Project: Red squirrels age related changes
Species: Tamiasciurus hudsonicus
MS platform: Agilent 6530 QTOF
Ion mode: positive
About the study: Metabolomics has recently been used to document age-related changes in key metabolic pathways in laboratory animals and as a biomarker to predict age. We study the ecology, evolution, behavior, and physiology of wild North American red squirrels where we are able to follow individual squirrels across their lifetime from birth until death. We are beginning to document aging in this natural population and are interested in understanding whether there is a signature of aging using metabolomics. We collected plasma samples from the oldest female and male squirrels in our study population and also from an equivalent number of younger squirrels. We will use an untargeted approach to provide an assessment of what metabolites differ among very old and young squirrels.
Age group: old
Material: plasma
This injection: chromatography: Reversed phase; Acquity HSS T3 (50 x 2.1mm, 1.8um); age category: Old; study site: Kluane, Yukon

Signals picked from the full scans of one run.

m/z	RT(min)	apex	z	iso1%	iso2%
782.570	24.22	1.3e6	1	50	14
756.555	24.22	2.4e5	1	44	12
740.524	24.23	2.3e4	1	45	12
804.553	24.24	2.9e5	1	48	-
729.590	24.24	6.0e4	1	42	11
410.762	24.24	5.2e4	2	47	-
125.986	24.28	6.8e4	-	-	-
184.986	24.28	3.8e4	1	7	40
899.710	24.28	3.2e4	1	68	-
84.960	24.28	2.7e4	-	-	-
901.724	24.28	2.3e4	1	53	20
754.537	24.29	8.4e4	1	48	-
143.959	24.29	4.4e4	-	-	-
168.982	24.29	3.1e4	1	16	-
732.555	24.30	1.7e5	1	45	11
727.573	24.31	3.0e4	1	48	-
792.551	24.31	2.4e4	1	46	-
705.591	24.32	9.8e4	1	41	11
770.570	24.32	5.2e4	1	49	16
422.762	24.34	4.4e4	2	55	-
806.571	24.35	9.4e5	1	53	15
828.553	24.35	2.6e5	1	52	16
717.592	24.37	5.5e4	1	45	12
764.524	24.37	3.3e4	1	50	-
832.584	24.37	2.5e4	1	54	-
410.762	24.38	3.7e4	2	55	-
804.552	24.39	2.3e5	1	49	-
782.570	24.40	1.5e6	1	50	14
758.571	24.50	1.6e6	1	49	13
780.552	24.52	2.1e5	1	47	-
398.762	24.52	3.0e4	2	46	-
830.567	24.54	1.2e5	1	50	26
808.586	24.55	7.5e5	1	50	14
746.570	24.56	4.8e4	1	48	14
766.539	24.56	2.5e4	1	50	-
742.540	24.63	5.0e4	1	46	14
411.770	24.65	3.3e4	2	44	-
125.986	24.65	2.0e4	-	-	-
820.585	24.67	2.1e4	1	55	35
784.588	24.68	1.9e6	1	51	15
731.609	24.68	2.0e5	1	46	11
753.590	24.69	2.5e4	1	50	15
808.587	24.70	4.8e5	1	48	-
806.570	24.70	2.7e5	1	50	-
830.570	24.70	6.0e4	1	51	-
369.353	24.71	1.8e5	1	29	4
766.574	24.71	9.0e4	1	48	26
899.712	24.72	2.2e4	1	63	-
834.603	24.72	9.4e4	1	52	16
818.571	24.72	4.3e4	1	50	-
796.589	24.73	3.3e5	1	50	18
792.590	24.73	3.8e4	1	50	-
724.530	24.73	2.0e4	1	48	21
734.573	24.74	4.9e5	1	44	11
756.555	24.74	6.6e4	1	45	-
742.571	24.75	2.0e4	1	44	-
772.587	24.78	6.2e5	1	48	14
794.569	24.79	1.3e5	1	47	-
405.770	24.79	2.3e4	2	54	-
810.602	24.83	3.3e5	1	50	14
832.583	24.83	8.2e4	1	51	-
125.986	24.83	3.9e4	-	-	-
143.959	24.83	2.3e4	-	-	-
790.570	24.83	2.1e4	1	63	-
768.589	24.84	9.8e4	1	47	14
757.621	24.85	2.4e4	-	-	-
399.770	24.86	2.6e4	2	49	-
744.590	24.87	4.5e4	1	48	13
760.586	24.93	1.6e6	1	49	13
782.569	24.95	2.4e5	1	47	-
399.770	24.96	3.6e4	2	52	-
794.606	24.98	1.6e5	1	50	16
816.584	24.98	3.8e4	1	51	19
834.602	24.99	4.7e5	1	53	17
856.583	24.99	1.1e5	1	51	17
125.986	25.00	3.3e4	-	-	-
143.959	25.00	1.9e4	-	-	-
792.569	25.02	4.1e4	1	50	-
798.600	25.02	3.0e4	1	50	28
745.617	25.02	2.1e4	1	48	14
770.607	25.03	9.1e4	1	50	15
412.778	25.03	2.1e4	2	52	-
808.584	25.03	1.5e5	1	49	-
832.584	25.08	6.0e4	1	49	-
810.603	25.08	9.0e5	1	52	15
786.602	25.20	1.6e6	1	50	14
744.556	25.20	7.7e4	1	46	13
810.600	25.22	1.2e5	1	41	-
808.584	25.23	2.3e5	1	47	-
412.778	25.23	3.8e4	2	53	-
836.617	25.24	8.5e4	1	50	16
858.598	25.25	2.0e4	1	56	21
758.600	25.29	2.4e4	1	51	-
774.603	25.30	2.5e5	1	48	13
796.589	25.30	7.6e4	1	48	14
818.602	25.36	2.2e4	1	55	-
168.982	25.37	3.0e4	-	-	-
776.565	25.38	4.2e4	1	47	16
728.559	25.38	2.1e4	1	47	14
768.588	25.39	4.1e4	1	46	-
746.607	25.40	1.4e5	1	46	12
812.617	25.43	7.7e5	1	53	15
834.599	25.43	2.1e5	1	51	-
759.638	25.43	1.2e5	1	49	13
781.619	25.43	1.9e4	-	-	-
425.785	25.44	3.5e4	2	56	-
836.614	25.47	1.5e5	1	45	-
858.598	25.47	3.3e4	1	54	-
794.602	25.48	3.5e4	1	53	-
639.495	25.51	3.5e4	1	41	10
752.559	25.52	9.3e4	1	48	14
774.546	25.52	2.8e4	1	48	25
824.616	25.53	3.2e4	1	53	21
685.437	25.53	2.3e4	1	50	14
762.603	25.54	1.4e5	1	46	12
820.621	25.54	3.3e4	1	55	-
784.584	25.55	5.1e4	-	-	-
770.604	25.56	2.4e4	1	48	-
778.576	25.58	5.3e4	1	49	18
728.560	25.59	1.2e5	1	43	14
800.615	25.60	1.8e5	1	50	15
750.541	25.60	3.7e4	1	47	-
822.603	25.61	6.4e4	1	51	-
84.960	25.61	2.9e4	-	-	-
143.959	25.63	4.0e4	-	-	-
184.985	25.64	3.3e4	1	8	-
125.986	25.65	7.0e4	-	-	-
818.604	25.66	6.4e4	1	54	-
796.622	25.67	1.7e5	1	50	14
776.558	25.68	2.5e4	1	52	-
810.600	25.70	2.1e5	1	50	-
754.575	25.70	9.5e4	1	45	13
413.785	25.70	3.5e4	2	49	-
788.618	25.73	1.3e6	1	51	14
772.623	25.75	2.0e5	1	48	13
746.571	25.77	2.8e4	1	51	14
730.576	25.79	2.3e5	1	45	11
752.558	25.81	5.3e4	1	45	-
811.641	25.83	1.1e5	1	45	12
833.650	25.85	2.0e4	1	66	24
773.647	25.94	2.9e4	1	46	14
615.497	25.96	1.1e5	1	38	9
836.616	25.99	1.5e5	1	51	21
814.634	26.00	2.5e5	1	52	14
184.986	26.06	3.6e4	1	8	41
936.005	26.08	3.9e4	-	-	-
836.850	26.09	6.3e4	1	51	-
665.686	26.09	4.0e4	1	46	-
799.881	26.09	2.2e4	-	-	-
814.861	26.11	1.3e5	1	50	15
84.953	26.16	3.4e4	-	-	-
920.003	26.17	4.2e4	1	61	-
616.721	26.19	2.5e4	1	44	10
594.731	26.20	2.6e4	1	40	10
641.678	26.22	9.0e5	1	44	10
601.671	26.22	6.6e4	1	41	15
636.720	26.22	6.3e4	1	42	10
748.825	26.23	3.7e4	1	46	14
802.855	26.28	4.1e4	1	51	15
730.772	26.28	2.9e4	1	48	16
185.002	26.30	3.7e4	-	-	-
143.965	26.32	4.3e4	-	-	-
851.951	26.35	6.0e4	1	55	-
168.994	26.35	3.8e4	-	-	-
143.959	26.38	4.3e4	-	-	-
669.561	26.39	2.3e4	1	47	-
899.713	26.40	4.5e4	1	61	-
168.982	26.40	3.6e4	-	-	-
695.576	26.40	2.6e4	1	52	-
851.950	26.43	4.9e4	-	-	-
920.002	26.43	2.5e4	1	64	-
774.639	26.48	1.0e5	1	48	14
796.621	26.49	5.9e4	1	47	14
787.671	26.50	1.4e5	1	50	14
809.652	26.50	6.4e4	1	52	15
754.575	26.51	2.6e4	1	49	16
732.592	26.52	6.7e4	1	44	11
184.985	26.56	3.6e4	1	8	-
899.712	26.57	4.4e4	1	58	-
143.959	26.57	4.2e4	-	-	-
703.566	26.57	2.3e4	1	52	15
168.982	26.58	3.5e4	-	-	-
919.738	26.58	2.8e4	1	62	27
813.688	26.63	1.9e5	1	52	15
835.670	26.63	1.1e5	1	53	15
84.960	26.65	3.3e4	-	-	-
143.965	26.68	4.1e4	-	-	-
851.950	26.73	2.0e4	1	66	30
662.778	26.73	2.5e4	1	51	14
640.784	26.76	1.9e4	-	-	-
617.669	26.79	2.6e5	1	39	9
577.661	26.79	2.2e4	1	43	12
816.876	26.82	4.7e4	1	50	17
899.969	26.83	6.4e4	1	59	-
185.002	26.89	3.5e4	-	-	-
667.704	26.91	2.3e4	1	45	-
920.002	26.95	5.1e4	1	63	-
168.994	26.97	3.7e4	-	-	-
704.755	27.02	2.5e4	-	-	-
84.953	27.03	3.7e4	-	-	-
